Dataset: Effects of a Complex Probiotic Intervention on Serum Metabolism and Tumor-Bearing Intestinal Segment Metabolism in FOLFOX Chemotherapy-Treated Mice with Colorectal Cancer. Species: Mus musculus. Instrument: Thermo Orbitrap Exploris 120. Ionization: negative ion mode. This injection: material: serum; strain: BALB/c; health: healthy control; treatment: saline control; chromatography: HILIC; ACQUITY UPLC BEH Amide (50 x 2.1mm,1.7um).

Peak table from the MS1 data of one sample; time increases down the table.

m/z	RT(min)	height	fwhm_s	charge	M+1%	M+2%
281.995	2.91	6.2e5	6	-	-	-
125.004	2.91	5.6e5	5	-	-	-
403.101	2.91	5.0e5	6	1	16	-
211.038	2.91	4.2e5	3	-	-	-
484.132	2.91	2.9e5	5	-	-	-
396.004	2.91	2.7e5	5	-	-	-
433.973	2.91	2.5e5	5	-	-	-
543.014	2.91	2.3e5	2	-	-	-
124.016	2.91	2.2e5	4	-	-	-
554.156	2.91	2.2e5	6	-	-	-
683.999	2.91	2.2e5	5	-	-	-
491.122	2.91	2.0e5	5	-	-	-
255.071	2.91	1.8e5	3	-	-	-
338.011	2.91	1.8e5	5	-	-	-
299.185	2.91	1.5e5	3	-	-	-
203.022	2.91	1.5e5	26	-	-	-
793.040	2.91	1.4e5	4	-	-	-
147.029	2.91	1.4e5	12	-	-	-
227.128	2.91	1.3e5	3	-	-	-
357.109	2.91	1.3e5	3	-	-	-
668.027	2.91	1.3e5	4	-	-	-
425.109	2.91	1.1e5	8	-	-	-
212.034	2.91	8.9e4	6	-	-	-
648.042	2.91	8.5e4	5	-	-	-
188.056	2.91	8.5e4	9	-	-	-
173.081	2.91	8.5e4	4	-	-	-
86.032	2.91	7.6e4	7	-	-	-
284.043	2.91	6.9e4	8	-	-	-
280.990	2.91	6.1e4	4	-	-	-
257.113	2.91	5.1e4	3	-	-	-
87.008	2.92	1.3e6	10	-	-	-
139.026	2.92	9.7e5	4	-	-	-
95.013	2.92	9.2e5	4	-	-	-
286.977	2.92	8.4e5	3	-	-	-
695.173	2.92	8.4e5	3	-	-	-
546.170	2.92	8.0e5	4	-	-	-
359.118	2.92	7.4e5	3	-	-	-
125.024	2.92	6.7e5	4	-	-	-
206.009	2.92	6.1e5	4	-	-	-
221.066	2.92	5.7e5	10	1	9	-
326.108	2.92	5.6e5	3	-	-	-
128.034	2.92	5.4e5	3	-	-	-
73.029	2.92	4.9e5	11	-	-	-
83.013	2.92	4.5e5	4	-	-	-
98.024	2.92	4.0e5	4	-	-	-
309.092	2.92	3.1e5	3	-	-	-
172.061	2.92	3.1e5	13	-	-	-
173.056	2.92	2.9e5	10	-	-	-
417.999	2.92	2.7e5	3	-	-	-
97.029	2.92	2.5e5	4	-	-	-
116.035	2.92	2.3e5	3	-	-	-
155.045	2.92	2.3e5	10	-	-	-
274.140	2.92	2.3e5	3	-	-	-
329.027	2.92	2.2e5	3	-	-	-
205.052	2.92	2.1e5	5	-	-	-
268.066	2.92	2.1e5	3	-	-	-
363.998	2.92	2.1e5	3	-	-	-
387.165	2.92	2.1e5	2	-	-	-
88.004	2.92	1.8e5	3	-	-	-
190.071	2.92	1.8e5	3	-	-	-
305.247	2.92	1.8e5	33	-	-	-
580.969	2.92	1.6e5	2	-	-	-
221.983	2.92	1.6e5	4	-	-	-
428.991	2.92	1.2e5	3	-	-	-
309.064	2.92	1.2e5	10	-	-	-
210.016	2.92	1.0e5	4	-	-	-
125.900	2.92	1.0e5	7	-	-	-
99.045	2.92	1.0e5	11	-	-	-
285.082	2.92	8.5e4	4	-	-	-
251.095	2.92	8.1e4	11	-	-	-
222.061	2.92	8.0e4	10	-	-	-
435.294	2.92	7.8e4	9	-	-	-
325.097	2.92	7.6e4	5	-	-	-
142.014	2.92	7.1e4	3	-	-	-
321.066	2.92	6.9e4	3	-	-	-
253.055	2.92	5.9e4	3	-	-	-
329.247	2.92	5.6e4	11	-	-	-
270.251	2.92	5.3e4	8	-	-	-
256.226	2.92	5.3e4	6	-	-	-
102.019	2.92	5.1e4	5	-	-	-
105.019	2.93	3.4e5	4	-	-	-
226.082	2.93	3.3e5	12	1	20	-
326.144	2.93	2.5e5	3	-	-	-
119.975	2.93	2.0e5	7	-	-	-
185.056	2.93	1.8e5	9	-	-	-
299.005	2.93	1.4e5	3	-	-	-
514.100	2.93	1.0e5	3	-	-	-
158.045	2.93	9.1e4	11	-	-	-
242.175	2.93	6.8e4	5	-	-	-
345.001	2.93	5.4e4	4	-	-	-
171.040	2.93	4.8e4	5	-	-	-
208.984	2.94	7.6e5	4	-	-	-
327.232	2.94	3.8e5	87	1	24	-
301.201	2.94	2.4e5	3	-	-	-
202.071	2.94	1.4e5	13	-	-	-
302.071	2.94	1.2e5	5	-	-	-
427.125	2.94	1.1e5	10	-	-	-
199.010	2.94	8.5e4	9	-	-	-
306.031	2.94	7.8e4	3	-	-	-
291.026	2.94	7.0e4	3	-	-	-
219.006	2.94	4.1e4	5	-	-	-
110.024	2.94	4.1e4	5	-	-	-
275.031	2.96	5.0e5	3	-	-	-
297.137	2.96	2.0e5	2	-	-	-
102.056	2.96	1.9e5	4	-	-	-
157.025	2.96	1.7e5	3	-	-	-
261.027	2.96	1.7e5	3	-	-	-
452.081	2.96	1.6e5	3	-	-	-
333.057	2.96	1.0e5	3	-	-	-
331.082	2.96	9.7e4	8	-	-	-
224.958	2.96	9.4e4	4	-	-	-
226.011	2.96	5.6e4	2	-	-	-
361.006	2.96	3.8e4	3	-	-	-
220.178	2.96	3.6e4	3	-	-	-
112.987	2.96	3.0e4	4	-	-	-
118.992	2.96	2.9e4	3	-	-	-
418.324	2.96	2.6e4	3	-	-	-
341.082	2.97	7.5e5	5	1	11	-
274.060	2.97	4.9e5	3	1	13	-
245.113	2.97	4.8e5	3	-	-	-
323.134	2.97	4.5e5	3	-	-	-
204.087	2.97	1.6e5	5	-	-	-
217.082	2.97	1.4e5	5	-	-	-
258.082	2.97	1.3e5	3	-	-	-
365.088	2.97	1.0e5	5	-	-	-
267.232	2.97	9.2e4	61	-	-	-
398.122	2.97	8.6e4	5	-	-	-
117.068	2.97	8.3e4	4	-	-	-
356.062	2.97	8.1e4	3	-	-	-
293.067	2.97	7.2e4	6	-	-	-
219.047	2.97	6.5e4	3	-	-	-
425.123	2.97	6.4e4	3	-	-	-
307.263	2.97	5.3e4	13	-	-	-
254.014	2.97	5.0e4	3	-	-	-
199.037	2.98	1.4e6	3	-	-	-
260.022	2.98	1.8e5	3	-	-	-
135.012	2.98	8.2e4	3	-	-	-
335.078	2.98	6.0e4	15	-	-	-
143.991	2.98	5.5e4	3	-	-	-
337.093	2.98	4.9e4	4	-	-	-
643.087	2.98	3.6e4	3	-	-	-
219.977	2.98	3.6e4	3	-	-	-
379.243	2.98	3.6e4	3	-	-	-
766.925	2.99	4.0e5	3	2	84	-
736.915	2.99	3.6e5	3	2	67	-
735.907	2.99	1.9e5	3	-	-	-
307.083	2.99	1.2e5	5	-	-	-
160.061	2.99	6.8e4	5	-	-	-
360.129	3.00	4.6e5	2	-	-	-
769.949	3.00	2.5e5	3	2	81	-
162.939	3.00	2.4e5	3	-	-	-
739.938	3.00	2.1e5	2	-	-	-
135.029	3.00	2.1e5	9	-	-	-
172.957	3.00	4.5e4	3	-	-	-
180.066	3.01	1.6e6	3	1	13	-
278.087	3.01	6.3e5	5	1	10	-
528.277	3.01	4.2e5	3	-	-	-
378.240	3.01	1.5e5	13	-	-	-
310.149	3.01	8.9e4	3	-	-	-
244.082	3.01	7.6e4	5	-	-	-
263.058	3.01	6.3e4	3	-	-	-
89.026	3.01	6.1e4	7	-	-	-
367.991	3.01	5.9e4	3	-	-	-
449.937	3.01	5.2e4	5	-	-	-
165.040	3.01	3.5e4	14	-	-	-
271.105	3.02	1.8e6	3	-	-	-
253.092	3.02	1.5e6	3	1	9	-
119.034	3.02	1.0e6	4	-	-	-
313.113	3.02	5.7e5	3	-	-	-
303.077	3.02	5.2e5	4	-	-	-
278.043	3.02	4.9e5	3	-	-	-
217.022	3.02	4.6e5	4	-	-	-
218.021	3.02	4.1e5	3	-	-	-
119.016	3.02	4.0e5	5	-	-	-
87.008	3.02	3.8e5	5	-	-	-
198.074	3.02	3.1e5	4	-	-	-
177.040	3.02	2.8e5	5	-	-	-
223.081	3.02	2.0e5	3	-	-	-
179.038	3.02	2.0e5	5	-	-	-
260.077	3.02	1.8e5	5	-	-	-
188.082	3.02	1.8e5	5	-	-	-
276.030	3.02	1.7e5	3	-	-	-
465.968	3.02	1.2e5	3	-	-	-
200.032	3.02	1.2e5	3	-	-	-
221.154	3.02	1.1e5	5	-	-	-
221.983	3.02	1.1e5	3	-	-	-
315.998	3.02	1.1e5	3	-	-	-
413.975	3.02	9.1e4	3	-	-	-
245.061	3.02	8.5e4	4	-	-	-
277.032	3.02	7.9e4	5	-	-	-
377.209	3.02	7.8e4	5	-	-	-
376.020	3.02	7.8e4	3	-	-	-
369.082	3.02	7.6e4	3	-	-	-
886.735	3.02	7.2e4	4	-	-	-
156.052	3.02	6.9e4	5	-	-	-
159.029	3.02	6.8e4	5	-	-	-
149.944	3.02	6.8e4	5	-	-	-
248.994	3.02	6.3e4	5	-	-	-
171.006	3.02	6.1e4	4	-	-	-
216.077	3.02	5.6e4	7	-	-	-
